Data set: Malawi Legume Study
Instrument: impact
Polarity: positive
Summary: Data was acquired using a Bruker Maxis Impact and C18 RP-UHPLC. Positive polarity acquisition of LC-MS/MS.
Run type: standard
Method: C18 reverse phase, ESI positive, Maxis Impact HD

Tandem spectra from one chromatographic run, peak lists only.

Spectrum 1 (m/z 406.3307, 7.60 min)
Mz <- c(90.9763, 101.0587, 121.0310, 162.0912, 184.0743, 275.0991, 278.8790, 335.1486, 336.8506, 337.1097, 346.8666, 360.3194, 369.8001, 381.0773, 382.1894, 406.3312)
int <- c(6, 7, 5, 8, 19, 7, 5, 8, 6, 4, 7, 5, 8, 9, 4, 100)

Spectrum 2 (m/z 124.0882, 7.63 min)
Mz <- c(107.0657, 108.0646, 124.0859)
int <- c(5, 5, 100)

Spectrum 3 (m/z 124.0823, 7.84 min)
Mz <- c(123.0573, 123.0937, 124.0870)
int <- c(7, 11, 100)

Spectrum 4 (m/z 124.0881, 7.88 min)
Mz <- c(84.0461, 124.0860)
int <- c(3, 100)

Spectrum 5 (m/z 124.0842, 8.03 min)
Mz <- c(83.0585, 84.0410, 109.0503, 124.0865)
int <- c(3, 7, 4, 100)

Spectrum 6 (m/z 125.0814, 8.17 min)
Mz <- c(83.0612, 84.0521, 95.0591, 115.9652, 116.9719, 125.0805)
int <- c(18, 9, 9, 24, 11, 100)

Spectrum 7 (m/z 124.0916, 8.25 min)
Mz <- c(83.0605, 115.9629)
int <- c(100, 29)

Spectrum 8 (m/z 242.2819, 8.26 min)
Mz <- c(174.8916, 179.9866, 184.8836, 203.9970, 220.1795)
int <- c(58, 52, 52, 100, 76)

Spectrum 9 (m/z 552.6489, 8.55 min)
Mz <- c(82.9421, 90.9776, 117.0891, 226.8714, 236.9758, 236.9992, 280.8181, 282.8223, 284.8170, 294.8828, 298.3576, 336.9695, 343.7714, 352.8087, 367.3183, 386.9843, 420.8096, 426.1476, 447.7373, 462.7095, 468.2216, 468.9940, 506.6759, 511.9998, 512.9860, 550.4784, 550.6304, 550.7083)
int <- c(3, 3, 6, 4, 3, 3, 4, 3, 3, 3, 3, 4, 3, 6, 3, 3, 4, 3, 6, 5, 3, 6, 3, 3, 5, 8, 100, 4)

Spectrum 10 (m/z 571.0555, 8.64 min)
Mz <- c(81.0314, 107.9579, 158.9729, 184.8885, 186.1219, 223.8828, 253.2110, 261.1510, 263.1395, 281.9553, 282.2720, 282.8090, 284.8200, 286.7941, 298.2789, 300.2932, 301.2960, 368.7710, 368.9377, 371.1875, 419.9023, 428.7932, 436.7727, 455.3163, 482.7502, 542.8192, 567.8882, 568.5566, 568.6251, 569.3531, 571.0533)
int <- c(10, 6, 7, 11, 8, 5, 5, 7, 14, 7, 6, 5, 14, 5, 9, 25, 8, 6, 5, 10, 11, 8, 6, 6, 6, 5, 6, 25, 7, 8, 100)

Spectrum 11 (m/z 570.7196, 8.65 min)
Mz <- c(82.9431, 90.9748, 123.1135, 133.0983, 184.8832, 185.8517, 207.0347, 211.0455, 215.1429, 240.8461, 270.2803, 282.2755, 284.8110, 300.2863, 300.9768, 301.2910, 312.3294, 326.7845, 333.9601, 342.7759, 353.8001, 379.0335, 404.9769, 405.4348, 429.2916, 430.2729, 432.9786, 448.7213, 478.7787, 505.6672, 527.3842, 528.0295, 551.3855, 567.2944, 568.5676, 570.7213)
int <- c(10, 7, 9, 8, 7, 8, 10, 8, 18, 7, 7, 7, 13, 26, 8, 15, 11, 9, 10, 10, 11, 8, 8, 9, 8, 7, 8, 8, 7, 8, 9, 7, 10, 8, 94, 100)

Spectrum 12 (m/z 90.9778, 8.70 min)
Mz <- c(88.0034)
int <- c(100)

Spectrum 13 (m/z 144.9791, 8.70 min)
Mz <- c(116.9706, 119.9769, 121.9650, 122.9626, 123.9637, 131.9605, 133.9579, 144.9795)
int <- c(3, 3, 100, 3, 8, 11, 2, 55)

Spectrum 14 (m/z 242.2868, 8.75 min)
Mz <- c(85.1006, 116.9769, 197.0868, 225.8981, 226.0736, 233.8961, 237.8833, 242.2858)
int <- c(13, 11, 5, 6, 5, 9, 6, 100)

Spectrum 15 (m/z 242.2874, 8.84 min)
Mz <- c(85.0933, 135.0910, 184.8870, 196.1099, 199.0888, 242.2848)
int <- c(10, 4, 13, 11, 6, 100)

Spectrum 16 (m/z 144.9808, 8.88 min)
Mz <- c(116.9715, 117.9732, 121.9651, 122.9701, 123.9645, 131.9614, 138.9772, 144.9819)
int <- c(1, 2, 100, 3, 4, 11, 1, 35)

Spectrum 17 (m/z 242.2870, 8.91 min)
Mz <- c(85.0995, 169.2008, 184.8901, 202.1203, 232.8591, 242.2841)
int <- c(14, 7, 14, 8, 5, 100)

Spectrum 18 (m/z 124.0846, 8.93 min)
Mz <- c(83.0597, 84.0429, 115.9636, 116.9728, 124.0863)
int <- c(3, 1, 3, 1, 100)

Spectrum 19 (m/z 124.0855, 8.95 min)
Mz <- c(83.0591, 84.0552, 97.0764, 107.0607, 116.9683, 124.0865)
int <- c(3, 1, 1, 1, 1, 100)

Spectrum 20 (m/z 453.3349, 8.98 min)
Mz <- c(80.9510, 82.9416, 90.9773, 158.9647, 167.1856, 179.1425, 180.9891, 184.8889, 186.9984, 187.0367, 192.9001, 216.9048, 216.9287, 218.9269, 223.0862, 252.8830, 255.1630, 282.8870, 283.0568, 284.8178, 300.8260, 314.9636, 325.8447, 337.0012, 340.7790, 347.7950, 348.9520, 369.2272, 386.8597, 388.8549, 436.4435, 438.2572, 450.2633, 450.3272, 450.9896, 453.3308)
int <- c(7, 6, 13, 5, 6, 5, 7, 28, 8, 46, 6, 6, 17, 5, 6, 8, 6, 7, 6, 24, 5, 5, 5, 7, 5, 7, 5, 6, 6, 6, 9, 6, 6, 6, 5, 100)

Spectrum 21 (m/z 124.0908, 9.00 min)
Mz <- c(83.0597, 107.0586, 116.9687)
int <- c(100, 40, 56)

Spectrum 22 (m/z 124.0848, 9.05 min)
Mz <- c(83.0581, 107.0551, 108.0844, 116.9731, 124.0865)
int <- c(2, 1, 1, 1, 100)

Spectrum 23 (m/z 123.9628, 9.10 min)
Mz <- c(82.0617, 83.0601, 84.0494, 97.0731, 115.9554, 116.9719, 123.9630)
int <- c(27, 48, 24, 24, 20, 30, 100)

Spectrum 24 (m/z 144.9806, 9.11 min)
Mz <- c(103.9518, 117.9803, 121.9313, 121.9656, 123.9645, 130.9564, 131.9606, 144.9814)
int <- c(1, 2, 2, 100, 5, 1, 12, 30)

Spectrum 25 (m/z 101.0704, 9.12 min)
Mz <- c(89.0018, 101.0707)
int <- c(6, 100)

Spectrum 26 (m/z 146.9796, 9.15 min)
Mz <- c(121.9674, 123.0139, 123.9639, 124.9589, 128.9610, 133.9603, 146.9780)
int <- c(6, 4, 100, 3, 3, 18, 20)

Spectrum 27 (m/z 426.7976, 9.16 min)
Mz <- c(90.9760, 91.9778, 101.0519, 158.9651, 184.8862, 190.9003, 191.9046, 210.9160, 226.9436, 226.9618, 239.0938, 244.8487, 258.8289, 258.8893, 284.8160, 286.8205, 310.8728, 359.9377, 361.9684, 369.2717, 384.9691, 425.2166)
int <- c(100, 5, 7, 6, 16, 30, 18, 5, 13, 16, 5, 5, 5, 13, 5, 6, 6, 8, 6, 5, 6, 6)

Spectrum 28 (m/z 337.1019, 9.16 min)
Mz <- c(86.0626, 152.0056, 154.9933, 169.0335, 171.1023, 184.8843, 190.1609, 198.9953, 318.1752, 320.2619, 335.2547)
int <- c(34, 30, 27, 100, 23, 46, 23, 26, 31, 22, 22)

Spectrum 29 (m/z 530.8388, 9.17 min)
Mz <- c(90.9755, 125.0321, 152.1435, 158.9672, 159.9656, 174.9001, 175.0310, 177.1141, 184.8871, 190.9020, 192.9020, 226.9514, 227.9367, 227.9571, 239.9847, 258.9849, 284.8098, 294.9455, 300.8254, 315.9626, 324.7603, 326.9928, 327.0431, 327.8681, 346.7832, 348.2693, 354.9854, 360.7849, 360.9998, 361.2504, 362.9256, 365.1008, 368.9573, 446.7178, 487.7839, 491.0354)
int <- c(25, 4, 6, 24, 4, 5, 4, 4, 10, 15, 4, 100, 4, 10, 5, 4, 6, 5, 5, 4, 6, 11, 5, 5, 5, 5, 6, 5, 4, 5, 13, 5, 4, 7, 6, 6)

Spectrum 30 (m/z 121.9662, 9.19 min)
Mz <- c(98.9371, 121.9649)
int <- c(5, 100)

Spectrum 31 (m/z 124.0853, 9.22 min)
Mz <- c(83.0551, 84.0426, 116.9655, 119.9581, 124.0862)
int <- c(2, 1, 1, 1, 100)

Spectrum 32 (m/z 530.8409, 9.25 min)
Mz <- c(80.9480, 90.9756, 158.9645, 190.9010, 191.9091, 192.9820, 200.9573, 210.9324, 223.9547, 226.9527, 227.9467, 228.9510, 249.8590, 270.2052, 277.1411, 284.8101, 294.9368, 296.0011, 298.9794, 302.8239, 316.9689, 318.8331, 323.9355, 363.7830, 395.0134, 400.7270, 403.2057, 408.9791, 415.7906, 475.1188, 482.9598, 486.8997, 488.9574, 509.3808, 529.1801, 529.2633)
int <- c(10, 21, 45, 15, 4, 5, 9, 4, 5, 100, 8, 4, 4, 4, 4, 8, 6, 6, 4, 5, 7, 6, 4, 4, 7, 4, 4, 6, 4, 4, 5, 4, 4, 4, 4, 4)

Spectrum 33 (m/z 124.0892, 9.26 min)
Mz <- c(83.0563, 84.0646, 115.9612, 124.0869)
int <- c(1, 1, 1, 100)

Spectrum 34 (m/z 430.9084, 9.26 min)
Mz <- c(80.9479, 90.9777, 138.9036, 158.9408, 158.9695, 184.8903, 191.8890, 202.8956, 212.1814, 226.9150, 226.9497, 227.9632, 228.9546, 252.8752, 332.2927, 336.1318, 362.9295, 373.2443, 375.2081, 388.8575, 388.9884, 428.2999, 428.3540, 429.2018, 429.2959, 429.3503)
int <- c(5, 37, 5, 5, 19, 35, 8, 9, 9, 20, 100, 5, 6, 8, 5, 6, 6, 8, 5, 6, 7, 8, 7, 5, 6, 9)

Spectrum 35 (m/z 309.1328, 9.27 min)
Mz <- c(101.0944, 119.0590, 125.0699, 140.0946, 169.0271, 170.9967, 234.1083, 242.8443, 268.3069, 268.9115, 288.8604, 293.2139, 293.2829, 309.1346)
int <- c(7, 7, 6, 11, 7, 6, 10, 5, 12, 9, 5, 5, 5, 100)

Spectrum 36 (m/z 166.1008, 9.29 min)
Mz <- c(83.0603, 98.0156, 123.0725, 124.0874, 125.0843, 148.0834, 166.0993)
int <- c(9, 8, 5, 54, 12, 6, 100)

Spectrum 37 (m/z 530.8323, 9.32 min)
Mz <- c(90.9753, 118.9689, 140.9774, 158.9431, 158.9636, 184.8891, 190.0309, 190.8977, 191.0177, 192.9013, 197.9773, 198.9784, 200.9490, 210.9143, 216.9263, 225.9627, 226.8438, 226.9498, 227.9598, 228.9533, 233.8821, 244.9652, 263.0173, 284.8154, 328.8429, 350.8747, 352.7576, 362.8992, 364.0464, 388.4030, 392.7680, 418.8732, 447.7282, 487.0066, 527.9787, 530.8275)
int <- c(16, 3, 3, 4, 25, 7, 3, 17, 5, 3, 3, 3, 4, 3, 5, 4, 4, 100, 4, 3, 4, 4, 4, 3, 4, 3, 3, 4, 3, 3, 3, 4, 4, 4, 4, 6)

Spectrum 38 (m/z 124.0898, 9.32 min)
Mz <- c(83.0593, 84.0398, 84.0557, 90.9159, 124.0862)
int <- c(2, 2, 1, 2, 100)

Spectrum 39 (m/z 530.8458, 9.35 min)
Mz <- c(80.9456, 90.9760, 158.9640, 181.0883, 183.1201, 184.8776, 190.9035, 191.0155, 191.9093, 211.0929, 226.9501, 273.0872, 282.2767, 299.3481, 326.8760, 326.9433, 346.9003, 362.9224, 369.8208, 383.8641, 384.8355, 394.8615, 404.9207, 414.7910, 416.8789, 420.7874, 421.8920, 426.8055, 446.7152, 464.9618, 502.9745, 528.2568)
int <- c(5, 35, 48, 10, 6, 4, 20, 7, 8, 5, 100, 6, 4, 5, 11, 5, 4, 5, 6, 4, 5, 8, 4, 7, 5, 5, 4, 5, 8, 4, 5, 4)

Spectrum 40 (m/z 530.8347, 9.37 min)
Mz <- c(89.0581, 90.9767, 107.9590, 147.9999, 158.9660, 171.0136, 184.8860, 191.0231, 191.8934, 200.9529, 208.9131, 209.9162, 226.2301, 226.9061, 226.9522, 227.9490, 231.0990, 241.9809, 245.0383, 249.2598, 257.0031, 258.9173, 298.9727, 320.8664, 326.8143, 326.8800, 339.1919, 342.7696, 352.8044, 362.0558, 362.9400, 394.8136, 414.7747, 452.9872, 460.1594, 507.3428)
int <- c(4, 36, 6, 7, 30, 4, 8, 5, 4, 4, 5, 6, 5, 6, 100, 4, 4, 6, 4, 6, 6, 4, 5, 5, 4, 7, 5, 6, 4, 4, 7, 5, 4, 5, 5, 4)
